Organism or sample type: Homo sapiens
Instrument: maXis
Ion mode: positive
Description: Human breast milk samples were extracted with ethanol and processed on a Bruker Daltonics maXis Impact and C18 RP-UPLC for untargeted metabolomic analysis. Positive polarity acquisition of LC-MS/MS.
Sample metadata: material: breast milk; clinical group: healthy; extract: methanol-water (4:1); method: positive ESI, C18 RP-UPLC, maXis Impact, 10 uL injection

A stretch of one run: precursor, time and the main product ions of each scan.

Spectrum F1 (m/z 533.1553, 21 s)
182.0305;120
191.0386;334
200.0437;215
263.0617;235
272.0647;370
281.0704;156
321.0477;139
344.0853;134
353.0911;362
362.0963;999

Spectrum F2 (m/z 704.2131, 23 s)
163.0598;108
353.0914;43
362.0970;278
365.1056;999
366.1083;60

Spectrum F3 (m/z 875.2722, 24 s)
353.0897;49
362.0964;999
363.0992;94
533.1534;137
533.6558;71

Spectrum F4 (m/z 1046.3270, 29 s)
325.1102;92
343.1250;46
362.0955;999
363.1017;41
365.1068;179
533.1548;495
533.6530;154
534.1570;49

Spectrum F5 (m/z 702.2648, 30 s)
145.0482;117
163.0596;371
263.0594;59
272.0650;96
281.0692;65
325.1117;163
353.0903;196
362.0966;999
363.0968;74
365.1066;145

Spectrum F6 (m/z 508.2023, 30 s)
107.0488;102
120.0800;999
121.0820;200
147.0561;50
149.0551;98
166.0855;975
167.0891;106
261.0277;71
347.1056;64
365.1069;395

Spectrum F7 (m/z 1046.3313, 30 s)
325.1130;40
343.1220;47
362.0970;999
363.0996;87
365.1058;144
533.1517;437
533.6564;176
534.1521;44

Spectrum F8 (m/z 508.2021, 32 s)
120.0796;847
131.0495;130
145.0511;134
163.0630;112
166.0862;999
167.0845;89
204.0467;87
279.0405;218
347.0910;97
365.1076;580

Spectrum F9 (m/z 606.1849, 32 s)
191.0372;180
263.0563;214
264.0676;384
272.0627;277
281.0689;170
353.0887;202
362.0969;999
365.1095;100
381.0690;98
483.1053;94

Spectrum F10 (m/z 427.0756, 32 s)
158.9952;159
161.0130;113
179.0223;127
189.0076;377
201.0065;237
213.0052;175
219.0137;252
237.0277;239
261.0284;999
279.0381;890

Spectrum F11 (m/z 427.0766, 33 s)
170.9954;112
177.0069;75
189.0072;198
207.0261;70
213.0040;70
219.0181;79
237.0282;134
261.0266;453
279.0386;999
321.0522;86

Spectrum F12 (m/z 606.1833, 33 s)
261.0304;99
264.0673;405
272.0660;100
273.0727;107
281.0698;161
321.0526;128
353.0908;240
362.0956;999
363.0969;204
365.1091;211

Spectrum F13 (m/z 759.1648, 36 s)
261.0300;404
279.0385;383
321.0458;481
322.0518;150
417.0536;383
419.0442;161
483.1024;999
484.1029;208
603.1453;652
604.1479;159

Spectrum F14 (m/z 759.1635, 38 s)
261.0239;206
279.0361;472
321.0485;649
393.0727;171
417.0416;325
419.0455;244
435.0585;500
483.0984;999
484.1117;170
603.1425;354

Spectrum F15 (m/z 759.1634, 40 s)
261.0224;129
279.0377;294
321.0539;306
365.0997;184
417.0390;244
419.0414;197
435.0560;333
483.1037;999
484.1081;190
603.1494;251

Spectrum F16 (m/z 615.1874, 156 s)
301.0761;120
337.1044;999
338.1102;248
339.1143;42

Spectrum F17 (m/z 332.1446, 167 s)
105.0317;284
106.0734;95
149.0585;999
164.9878;70
180.0055;79
185.9648;95
222.9375;88
280.9225;76
294.9030;104
330.0424;66

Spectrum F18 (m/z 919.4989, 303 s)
115.0853;213
183.1472;558
198.1254;353
211.1430;402
226.1185;999
226.1500;255
227.1244;212
354.1826;385
453.2436;210
624.3683;218

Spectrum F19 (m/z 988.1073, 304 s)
183.1491;310
211.1417;332
226.1181;999
327.1663;173
354.1747;244
426.2391;203
436.2555;185
624.3665;280
640.3806;174
640.8905;163

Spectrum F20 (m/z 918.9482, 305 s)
183.1478;363
198.1259;206
211.1423;579
226.1177;999
227.1183;214
323.1737;395
354.1805;350
453.2422;223
624.3690;238
640.3814;229

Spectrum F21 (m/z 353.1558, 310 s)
167.0195;134
179.0350;81
198.0464;42
221.9120;53
229.0746;57
235.9785;56
243.0022;39
276.9488;42
333.1302;43
353.1541;999

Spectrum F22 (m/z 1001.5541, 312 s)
101.0699;225
183.1503;564
198.1221;218
211.1421;370
226.1163;999
268.1305;303
323.1743;289
354.1788;265
453.2498;217
624.3692;244

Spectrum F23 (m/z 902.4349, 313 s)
169.1342;342
183.1490;423
198.1245;425
203.1218;327
211.1436;504
226.1177;999
323.1704;357
354.1763;551
436.2574;362
624.3689;338

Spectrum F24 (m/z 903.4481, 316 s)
183.1469;765
197.1263;364
203.1189;329
211.1453;418
226.1192;999
252.1062;253
323.1756;370
327.1688;285
448.2321;253
453.2435;336

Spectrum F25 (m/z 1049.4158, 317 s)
169.1301;247
183.1486;527
203.1146;180
211.1451;287
226.1193;999
231.1147;206
323.1680;273
436.2535;180
438.3066;205
598.3053;197

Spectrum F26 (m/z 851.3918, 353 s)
119.0502;56
255.0089;54
338.1844;63
414.0163;61
429.2429;102
437.1922;999
438.2022;195
470.8433;72
632.9666;75
810.0206;64

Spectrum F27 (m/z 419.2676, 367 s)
211.1000;116
229.1106;154
247.1214;551
248.1226;63
265.1325;999
266.1361;80
283.1418;115

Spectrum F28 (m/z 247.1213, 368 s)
132.9618;88
136.0045;103
153.0073;93
170.9982;99
205.0328;136
211.1030;287
219.1008;87
229.1102;725
230.1100;137
247.1211;999

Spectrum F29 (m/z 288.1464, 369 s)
108.9601;69
211.0986;261
229.1093;330
230.1111;77
245.0998;69
247.1230;663
248.1246;111
265.1315;999
266.1353;223
283.1473;149

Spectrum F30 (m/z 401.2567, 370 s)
134.9989;127
211.1008;163
229.1082;102
247.1191;551
265.1319;999
266.1365;75
283.1416;160
309.9571;80
321.0482;82
355.2084;75

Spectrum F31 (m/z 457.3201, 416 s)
239.1327;115
257.1419;257
275.1527;999
276.1547;100
293.1628;419
294.1652;63
311.1727;48

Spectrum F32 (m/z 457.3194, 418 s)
239.1309;130
257.1421;249
275.1523;999
276.1554;123
293.1630;426
294.1678;54
311.1707;61

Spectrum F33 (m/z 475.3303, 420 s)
239.1309;210
257.1411;273
275.1531;999
276.1570;191
293.1625;540
294.1674;68
295.1714;52
311.1762;73

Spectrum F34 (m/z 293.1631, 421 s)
239.1301;210
240.1362;84
257.1393;215
258.1449;48
275.1521;999
276.1548;137
293.1635;341

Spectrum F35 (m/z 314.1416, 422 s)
105.0326;199
147.1154;77
149.0611;139
239.1300;192
257.1402;302
271.0974;107
275.1504;999
276.1552;83
293.1638;508
311.1723;99

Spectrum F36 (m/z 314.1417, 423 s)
105.0330;107
149.0613;236
239.1293;208
251.0688;94
257.1419;366
275.1520;999
276.1589;79
293.1640;477
309.1383;80
311.1750;100

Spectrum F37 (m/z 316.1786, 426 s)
105.0333;271
149.0581;488
190.9799;102
239.1456;105
257.1421;336
275.1507;999
276.1545;133
293.1626;451
294.1649;96
311.1751;119

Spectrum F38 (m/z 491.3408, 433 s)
97.0269;56
265.1483;350
267.0525;54
283.1555;649
284.1562;71
301.1664;999
302.1721;129
303.1871;201
319.1091;50
387.7643;51

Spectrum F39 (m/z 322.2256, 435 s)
130.9996;406
149.0111;337
167.0199;565
223.0474;163
267.1580;213
285.1706;413
285.2373;233
301.1626;147
303.1828;999
304.1902;230

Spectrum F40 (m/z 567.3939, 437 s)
267.1657;213
268.1762;65
283.1591;347
285.1721;177
301.1696;212
303.1832;999
304.1886;185
321.1891;207
359.2034;73
567.3932;125

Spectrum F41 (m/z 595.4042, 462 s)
317.1791;823
318.1823;179
335.1892;999
336.1924;167

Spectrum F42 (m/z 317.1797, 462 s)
105.0368;273
109.0646;104
149.0600;162
150.0637;174
165.0042;267
245.1114;105
257.1056;283
275.1620;158
297.1375;108
317.1759;999

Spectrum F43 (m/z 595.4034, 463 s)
301.2026;53
317.1785;834
318.1835;141
335.1895;999
336.1909;179
337.1971;43

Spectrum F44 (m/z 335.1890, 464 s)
140.9837;105
142.9985;98
157.0176;161
174.9857;167
189.0033;110
317.1786;875
318.1877;147
331.1388;117
333.1470;116
335.1872;999

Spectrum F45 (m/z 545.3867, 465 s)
317.1776;627
318.1838;128
319.1808;44
335.1899;999
336.1944;235
353.1963;60

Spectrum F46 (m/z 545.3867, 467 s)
317.1790;760
318.1834;171
335.1907;999
336.1981;146
337.1901;56
353.1942;46
528.4724;86

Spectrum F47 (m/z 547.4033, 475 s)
293.1786;176
311.1884;999
312.1931;131
329.1992;817
330.2030;134

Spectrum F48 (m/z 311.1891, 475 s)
153.0205;66
157.0178;102
161.0096;63
174.9872;75
207.0455;68
236.8797;105
241.1183;71
293.1801;423
294.1826;121
311.1910;999

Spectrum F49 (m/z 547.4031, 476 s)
293.1786;201
294.1793;54
311.1891;939
312.1982;220
329.2010;999
330.2044;145
331.2087;81
347.2105;42

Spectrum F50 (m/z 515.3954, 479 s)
167.0243;278
223.0490;540
231.1419;781
295.1914;222
313.2059;567
331.2153;999
350.2571;988
350.7612;402
387.2397;523
405.2549;429

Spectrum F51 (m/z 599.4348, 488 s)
319.1971;224
320.1967;45
337.2047;999
338.2086;227
355.2169;139
356.2194;56

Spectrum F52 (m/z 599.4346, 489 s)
319.1941;219
320.1971;46
321.2283;48
337.2051;999
338.2104;135
355.2169;227
356.2221;72

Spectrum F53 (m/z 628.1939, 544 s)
223.0627;452
225.0455;556
281.0486;190
285.0094;378
299.0617;642
303.0215;192
355.0687;999
356.0695;330
359.0314;260
371.1022;164

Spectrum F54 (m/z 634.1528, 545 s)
223.0670;147
225.0439;176
227.0404;141
265.2676;151
301.0563;390
302.0636;147
357.0717;233
362.0302;163
489.3167;147
634.1474;999

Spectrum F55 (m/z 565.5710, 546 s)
184.9567;81
281.3085;78
282.2787;999
283.2790;122
299.3035;99
300.3105;144
309.3227;256
310.3089;913
311.3164;77
329.3363;76

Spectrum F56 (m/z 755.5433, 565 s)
117.0909;50
184.0729;999
184.1171;53
233.1782;45
389.2529;49
505.3383;79
563.3807;55
617.5278;44
621.4175;74
694.5249;42

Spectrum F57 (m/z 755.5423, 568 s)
184.0722;999
389.2554;104
447.2938;54
497.3205;41
505.3374;43
621.4135;54

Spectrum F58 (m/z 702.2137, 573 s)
167.0542;196
184.0742;220
223.0638;328
225.0424;175
285.0097;314
299.0615;485
355.0695;999
356.0718;294
359.0279;466
429.0873;175

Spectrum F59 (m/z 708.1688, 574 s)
184.0730;391
223.0625;285
226.0449;208
305.0204;193
355.0713;202
356.0696;194
357.0677;264
373.0909;180
432.0885;243
708.1653;999

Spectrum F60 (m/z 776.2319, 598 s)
223.0630;302
225.0441;196
285.0069;245
299.0609;571
355.0690;999
356.0711;265
357.0694;181
359.0298;500
371.1005;313
429.0916;209

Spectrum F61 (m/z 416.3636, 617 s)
123.0785;111
138.0664;81
150.0670;183
151.0746;999
152.0796;281
165.0877;81
173.0970;58
177.0856;80
191.1029;320
416.3643;270

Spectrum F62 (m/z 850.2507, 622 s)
223.0639;240
285.0066;198
299.0606;365
341.0185;152
355.0712;999
356.0730;253
357.0689;154
359.0263;388
371.0999;310
373.0838;153
